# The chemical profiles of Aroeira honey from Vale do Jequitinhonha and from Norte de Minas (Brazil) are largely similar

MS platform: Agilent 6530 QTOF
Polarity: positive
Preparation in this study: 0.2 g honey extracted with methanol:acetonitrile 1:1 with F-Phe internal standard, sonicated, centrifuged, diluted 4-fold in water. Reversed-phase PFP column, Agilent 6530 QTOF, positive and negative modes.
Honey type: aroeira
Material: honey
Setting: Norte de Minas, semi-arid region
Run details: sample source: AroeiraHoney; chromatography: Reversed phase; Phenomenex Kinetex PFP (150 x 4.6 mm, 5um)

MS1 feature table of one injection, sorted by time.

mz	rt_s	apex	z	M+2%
257.093	471	1.0e3	-	-
131.069	471	1.0e3	-	-
441.802	472	1.5e3	-	-
253.109	472	1.4e3	-	-
249.117	472	1.1e3	-	-
316.991	472	1.0e3	-	-
239.147	472	9.8e2	-	-
381.145	472	2.2e3	-	-
107.084	472	1.1e3	-	-
116.070	472	1.0e3	-	-
315.154	473	1.1e3	-	-
120.908	473	9.7e2	-	-
194.118	473	1.3e3	-	-
175.088	473	1.1e3	-	-
105.035	473	1.1e3	-	-
290.159	474	2.2e3	-	-
225.110	474	1.1e3	-	-
197.075	474	1.0e3	-	-
351.081	474	1.4e3	-	-
336.144	475	1.2e3	-	-
275.111	475	2.1e3	-	-
363.117	476	1.6e3	-	-
280.119	476	1.5e3	-	-
113.061	476	1.3e3	-	-
217.103	476	1.1e3	-	-
166.959	476	1.0e3	-	-
152.985	476	1.2e3	-	-
144.102	476	1.0e3	-	-
338.145	477	1.5e3	-	-
207.032	477	9.7e2	-	-
479.164	477	1.6e3	-	-
310.165	477	1.2e3	-	-
530.151	477	9.9e2	-	-
107.073	478	2.1e3	-	-
350.141	478	1.1e3	-	-
372.170	478	1.0e3	-	-
234.044	478	3.8e3	-	-
149.059	478	2.5e3	-	-
387.161	478	2.2e3	-	-
117.058	478	1.8e3	-	-
108.081	478	1.2e3	-	-
149.083	478	1.1e3	-	-
134.099	478	1.0e3	-	-
120.057	479	4.2e3	-	-
218.079	479	3.3e3	1	-
371.167	479	2.4e3	-	-
501.157	479	2.2e3	1	-
119.049	479	2.2e3	-	-
138.098	479	1.6e3	-	-
280.050	479	1.2e3	-	-
147.045	479	1.2e3	-	-
111.091	479	1.1e3	-	-
451.116	479	1.0e3	-	-
349.140	479	4.0e3	-	-
107.049	479	4.0e3	-	-
197.099	479	2.6e3	-	-
429.136	479	2.0e3	-	-
365.105	479	1.9e3	-	-
328.139	479	1.8e3	-	-
141.958	479	1.5e3	-	-
285.994	479	1.5e3	-	-
216.979	479	1.1e3	-	-
167.032	479	1.0e3	-	-
323.161	480	3.2e3	-	-
314.160	480	1.3e3	-	-
292.003	480	1.1e3	-	-
305.150	480	2.5e3	-	-
244.942	480	1.4e3	-	-
389.135	480	1.0e3	-	-
160.110	481	9.9e2	-	-
138.964	481	1.6e3	-	-
223.065	481	9.7e2	-	-
319.130	482	3.5e3	-	-
110.976	482	2.9e3	-	-
121.029	482	2.1e3	-	-
351.079	482	1.7e3	-	-
289.090	482	1.4e3	-	-
225.111	482	1.2e3	-	-
216.121	482	1.2e3	-	-
231.120	483	3.0e3	-	-
228.104	483	1.8e3	-	-
353.303	483	1.4e3	-	-
309.098	483	4.5e3	-	-
165.054	483	1.6e3	-	-
302.192	483	1.6e3	-	-
261.130	484	2.3e3	-	-
296.150	484	2.0e3	-	-
167.034	484	9.9e2	-	-
122.055	484	1.1e3	-	-
310.097	484	1.1e3	-	-
243.940	484	1.0e3	-	-
258.077	485	1.9e3	-	-
111.045	485	1.3e3	-	-
295.127	485	1.7e3	-	-
338.152	486	1.7e3	-	-
140.959	486	1.6e3	-	-
391.204	486	1.1e3	-	-
192.102	486	3.9e3	1	-
132.081	486	3.1e3	-	-
129.103	486	1.4e3	-	-
266.141	486	1.2e3	-	-
278.105	486	1.0e3	-	-
419.320	487	1.0e3	-	-
178.087	488	2.8e3	-	-
149.059	488	1.7e3	-	-
104.050	488	1.4e3	-	-
238.107	488	1.2e3	-	-
303.139	488	9.8e2	-	-
223.061	488	1.2e3	-	-
242.091	489	2.5e3	-	-
152.981	489	1.1e3	-	-
259.107	489	1.1e3	-	-
114.092	489	3.4e3	-	-
242.094	489	2.0e3	-	-
323.160	489	1.2e3	-	-
429.238	489	1.1e3	-	-
511.194	489	1.0e3	-	-
216.981	490	1.2e3	-	-
126.965	490	1.1e3	-	-
135.080	490	4.0e3	1	-
273.125	490	1.4e3	-	-
331.132	490	1.4e3	-	-
114.950	491	1.0e3	-	-
257.092	491	3.6e3	-	-
266.139	491	3.1e3	-	-
320.187	491	2.6e3	-	-
204.064	491	2.0e3	-	-
351.081	491	1.3e3	-	-
265.024	492	1.8e3	-	-
167.034	492	1.1e3	-	-
327.134	492	3.9e3	1	-
127.073	492	1.4e3	-	-
441.802	492	1.0e3	-	-
565.272	493	1.2e3	-	-
287.107	493	1.0e3	-	-
281.103	493	9.8e2	-	-
552.168	493	1.7e3	-	-
279.160	493	1.6e3	-	-
145.081	494	1.6e3	-	-
144.102	494	1.0e3	-	-
371.169	494	3.1e3	1	-
167.108	494	1.3e3	-	-
158.059	495	1.5e3	-	-
347.120	495	1.3e3	-	-
121.100	495	1.1e3	-	-
225.110	495	3.6e3	-	-
451.168	495	1.7e3	-	-
347.127	495	1.6e3	-	-
186.148	495	1.5e3	-	-
338.154	495	1.1e3	-	-
123.080	496	1.1e3	-	-
303.136	496	3.9e3	-	-
332.117	496	3.2e3	-	-
411.113	496	1.7e3	-	-
103.054	496	1.1e3	-	-
244.942	497	1.7e3	-	-
217.104	497	1.2e3	-	-
321.145	497	4.3e3	1	-
218.066	497	2.5e3	-	-
132.081	497	1.7e3	-	-
145.084	497	1.3e3	-	-
140.958	497	1.3e3	-	-
122.968	497	1.2e3	-	-
146.060	498	3.4e3	-	-
276.123	498	3.1e3	-	-
213.064	498	1.1e3	-	-
128.070	498	1.0e3	-	-
130.065	498	3.1e3	-	-
230.101	498	2.6e3	-	-
180.067	498	2.4e3	-	-
156.081	498	1.2e3	-	-
135.044	499	2.7e3	-	-
205.097	499	1.4e3	-	-
189.074	499	1.3e3	-	-
398.180	499	1.3e3	-	-
211.088	499	1.2e3	-	-
134.062	499	9.7e2	-	-
290.114	499	1.9e3	-	-
174.076	500	1.2e3	-	-
134.893	500	1.8e3	-	-
126.968	500	1.2e3	-	-
123.096	500	9.9e2	-	-
152.902	501	9.6e2	-	-
410.137	501	1.4e3	-	-
137.964	501	1.3e3	-	-
194.119	501	1.0e3	-	-
179.070	502	1.3e3	-	-
120.952	502	1.1e3	-	-
445.797	502	2.0e3	1	-
116.932	502	1.9e3	-	-
272.188	502	1.2e3	-	-
223.064	502	1.1e3	-	-
405.166	502	1.0e3	-	-
325.164	502	9.7e2	-	-
259.080	503	9.9e2	-	-
156.077	503	1.3e3	-	-
133.065	503	1.1e3	-	-
273.182	503	9.9e2	-	-
304.130	504	2.9e3	-	-
267.121	504	1.6e3	-	-
